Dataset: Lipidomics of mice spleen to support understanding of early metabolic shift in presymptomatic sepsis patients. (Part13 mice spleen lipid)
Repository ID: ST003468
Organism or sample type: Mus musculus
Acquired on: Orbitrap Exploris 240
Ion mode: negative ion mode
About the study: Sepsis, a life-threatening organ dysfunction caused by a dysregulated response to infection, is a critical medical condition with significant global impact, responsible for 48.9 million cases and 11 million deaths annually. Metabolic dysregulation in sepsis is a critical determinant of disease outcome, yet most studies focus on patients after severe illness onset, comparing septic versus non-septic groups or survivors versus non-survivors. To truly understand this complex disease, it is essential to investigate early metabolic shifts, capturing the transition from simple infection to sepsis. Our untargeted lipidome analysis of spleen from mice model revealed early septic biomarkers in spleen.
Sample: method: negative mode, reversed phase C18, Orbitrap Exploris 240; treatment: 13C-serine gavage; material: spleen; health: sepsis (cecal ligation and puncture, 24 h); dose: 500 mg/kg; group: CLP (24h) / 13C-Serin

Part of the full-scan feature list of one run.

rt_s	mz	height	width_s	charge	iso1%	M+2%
359	653.089	1.6e5	5	1	45	-
359	938.044	1.5e5	5	1	63	54
360	800.544	9.8e5	7	1	46	-
360	802.121	3.8e5	7	-	-	-
360	930.015	2.8e5	7	1	49	-
360	903.115	1.9e5	8	1	83	-
360	810.131	2.8e5	7	-	-	-
362	955.123	4.0e5	7	1	49	30
363	1090.014	1.7e5	5	-	-	-
364	880.121	3.0e5	3	1	52	-
364	846.011	5.6e5	3	1	56	61
364	874.100	4.9e5	4	1	73	63
364	817.152	4.7e5	3	1	68	74
364	844.013	3.5e5	3	1	73	-
364	878.124	2.6e5	3	1	84	-
364	854.495	1.9e5	5	1	64	-
364	888.151	1.8e5	3	-	-	-
365	828.561	3.4e5	5	-	-	-
366	824.547	5.7e5	13	-	-	-
366	840.531	1.6e5	4	-	-	-
366	893.553	1.6e5	4	-	-	-
366	684.172	4.0e5	5	-	-	-
366	773.204	3.0e5	3	-	-	-
366	339.200	2.9e5	31	-	-	-
366	980.078	2.6e5	4	-	-	-
367	952.175	9.0e5	11	-	-	-
367	1016.085	4.5e5	14	-	-	-
367	774.203	3.4e5	3	-	-	-
367	991.190	3.2e5	11	-	-	-
367	685.170	3.1e5	5	-	-	-
367	979.132	8.2e5	10	-	-	-
367	918.546	5.1e5	6	-	-	-
367	997.161	3.8e5	10	-	-	-
367	639.127	3.3e5	5	-	-	-
367	1026.114	3.3e5	11	-	-	-
367	567.087	2.3e5	5	-	-	-
368	971.100	8.5e5	12	1	59	-
368	203.082	7.3e5	7	-	-	-
368	203.074	7.2e5	6	-	-	-
368	227.495	2.6e5	5	-	-	-
368	983.082	2.2e5	5	-	-	-
369	946.202	8.0e5	8	-	-	-
369	992.049	6.8e5	11	1	75	-
369	1017.085	5.0e5	11	-	-	-
369	912.195	4.5e5	7	1	88	-
369	979.078	4.2e5	15	-	-	-
369	201.071	3.3e5	7	-	-	-
369	227.492	2.6e5	5	-	-	-
369	784.513	2.2e5	9	-	-	-
369	219.557	2.1e5	6	-	-	-
369	945.202	7.4e5	9	-	-	-
369	954.122	7.1e5	5	-	-	-
369	736.492	6.7e5	6	-	-	-
369	655.158	4.7e5	7	-	-	-
369	989.208	4.7e5	8	1	93	-
369	911.194	4.5e5	8	-	-	-
369	858.209	2.8e5	4	-	-	-
370	921.104	5.5e5	8	1	55	73
370	243.053	4.8e5	4	-	-	-
370	1015.166	3.9e5	8	1	45	75
370	219.307	2.8e5	5	-	-	-
370	745.503	2.7e5	7	-	-	-
371	638.834	3.1e5	3	-	-	-
371	960.134	2.9e5	9	1	85	-
371	921.179	2.7e5	6	-	-	-
371	803.104	8.9e5	7	1	72	77
371	902.215	6.9e5	7	-	-	-
371	953.121	6.1e5	16	-	-	-
371	931.134	6.0e5	9	1	74	-
371	995.048	5.5e5	15	-	-	-
371	955.123	5.2e5	5	1	66	-
371	310.931	3.0e5	11	-	-	-
371	973.101	3.0e5	9	-	-	-
371	1027.116	2.9e5	8	-	-	-
371	914.133	2.5e5	3	-	-	-
372	873.180	8.5e5	8	1	25	-
372	980.133	5.2e5	9	-	-	-
372	299.044	4.8e5	6	-	-	-
372	1007.149	2.7e5	5	-	-	-
373	897.151	5.9e5	7	-	-	-
373	962.132	2.9e5	7	-	-	-
373	434.871	2.3e5	12	-	-	-
373	1009.147	1.6e5	3	-	-	-
373	981.077	4.0e5	12	1	66	51
373	998.159	3.4e5	9	-	-	-
374	994.048	7.7e5	16	-	-	-
374	823.549	5.2e5	7	-	-	-
374	996.045	5.1e5	13	1	69	-
374	1018.085	5.0e5	11	1	76	50
374	953.177	3.4e5	11	-	-	-
374	980.078	3.2e5	7	-	-	-
374	954.076	2.1e5	5	-	-	-
377	769.148	2.8e5	7	1	76	-
377	729.094	5.8e5	5	-	-	-
377	639.127	5.2e5	8	-	-	-
377	833.041	4.0e5	7	-	-	-
377	599.117	2.6e5	7	-	-	-
377	248.900	1.8e5	9	-	-	-
377	227.495	1.7e5	10	-	-	-
378	842.146	1.3e6	4	1	68	-
378	816.070	9.7e5	3	1	45	-
378	831.043	4.7e5	7	-	-	-
378	1422.262	4.5e5	5	1	48	-
378	806.042	4.3e5	7	-	-	-
378	845.145	2.7e5	4	-	-	-
378	1421.263	2.7e5	4	-	-	-
378	841.070	2.3e5	6	-	-	-
378	844.013	1.7e5	5	-	-	-
379	771.146	4.8e5	8	1	79	85
379	754.177	2.3e5	9	-	-	-
379	771.517	2.2e5	11	-	-	-
379	523.080	1.2e6	6	1	32	-
379	1368.351	9.5e5	7	1	111	75
379	1367.351	6.5e5	5	-	-	-
379	868.048	3.4e5	6	1	66	-
379	743.153	3.2e5	6	-	-	-
379	640.129	3.2e5	7	-	-	-
379	641.126	2.5e5	5	-	-	-
379	765.097	2.3e5	5	-	-	-
379	871.047	2.1e5	6	-	-	-
379	846.011	2.0e5	7	-	-	-
379	773.204	1.7e5	7	-	-	-
379	753.541	1.7e5	5	-	-	-
380	755.175	9.3e5	7	1	54	52
380	871.533	5.0e5	6	1	56	-
380	773.068	4.8e5	7	1	64	64
380	855.132	4.4e5	7	-	-	-
380	768.189	4.4e5	7	1	47	-
380	742.155	4.2e5	8	-	-	-
380	813.192	3.5e5	6	1	56	-
380	834.116	3.2e5	6	1	62	-
380	863.163	2.6e5	10	-	-	-
380	878.078	2.6e5	7	-	-	-
380	417.071	2.0e5	6	-	-	-
380	227.492	2.0e5	6	-	-	-
381	803.102	3.6e5	6	-	-	-
381	832.043	3.5e5	7	-	-	-
381	956.518	3.4e5	4	-	-	-
381	849.118	2.9e5	7	-	-	-
381	805.102	2.7e5	6	-	-	-
381	834.042	2.5e5	7	-	-	-
381	1021.020	2.1e5	6	-	-	-
381	820.014	1.6e5	4	-	-	-
381	894.547	3.2e5	8	1	63	-
381	932.146	2.3e5	9	-	-	-
381	1018.019	1.9e5	6	-	-	-
381	993.050	1.8e5	7	-	-	-
381	851.116	1.5e5	3	-	-	-
382	893.155	1.4e6	7	1	78	78
382	944.020	6.7e5	12	1	76	53
382	942.022	6.0e5	8	1	67	-
382	853.134	4.5e5	7	1	69	-
382	1009.129	3.6e5	7	1	93	71
382	881.154	3.4e5	4	1	78	42
382	804.102	3.3e5	6	-	-	-
382	1022.020	2.4e5	3	-	-	-
382	321.904	1.7e5	9	-	-	-
382	948.017	1.5e5	3	-	-	-
383	933.125	1.1e6	11	1	89	77
383	880.153	3.6e5	5	-	-	-
383	1028.049	3.2e5	6	1	95	96
383	812.546	2.7e5	7	1	55	-
383	1020.019	2.2e5	7	-	-	-
383	952.051	1.1e6	10	1	85	98
383	856.132	2.1e5	8	-	-	-
383	967.172	1.9e5	5	1	59	-
383	889.160	1.6e5	4	-	-	-
384	1007.149	2.4e5	11	1	71	-
384	877.127	1.8e5	7	-	-	-
385	210.950	4.7e5	10	-	-	-
385	256.955	4.0e5	12	-	-	-
385	221.025	2.4e5	9	-	-	-
385	299.002	2.2e5	8	-	-	-
385	493.242	2.0e5	8	-	-	-
385	784.513	1.9e5	7	-	-	-
385	261.892	1.5e5	8	-	-	-
385	1104.067	1.5e5	7	1	69	52
386	221.842	3.7e5	9	-	-	-
386	207.837	3.1e5	8	-	-	-
386	341.049	2.2e5	9	-	-	-
386	257.819	1.8e5	8	-	-	-
386	255.822	1.5e5	9	-	-	-
387	219.845	5.9e5	9	-	-	-
387	205.840	3.1e5	9	-	-	-
387	769.148	2.1e5	5	1	58	-
387	215.868	2.0e5	9	-	-	-
387	778.044	1.7e5	5	1	64	98
390	869.553	7.2e5	6	1	61	-
390	817.071	8.0e5	6	-	-	-
390	863.162	7.0e5	7	1	85	63
390	818.103	2.3e5	3	-	-	-
391	814.031	1.4e6	6	-	-	-
391	876.575	3.9e5	5	-	-	-
391	742.156	3.8e5	4	-	-	-
392	771.145	8.6e5	7	1	60	77
392	824.060	8.0e5	8	-	-	-
392	870.046	7.4e5	7	1	82	38
392	869.049	7.3e5	6	-	-	-
392	849.119	6.1e5	11	-	-	-
392	807.041	5.3e5	5	-	-	-
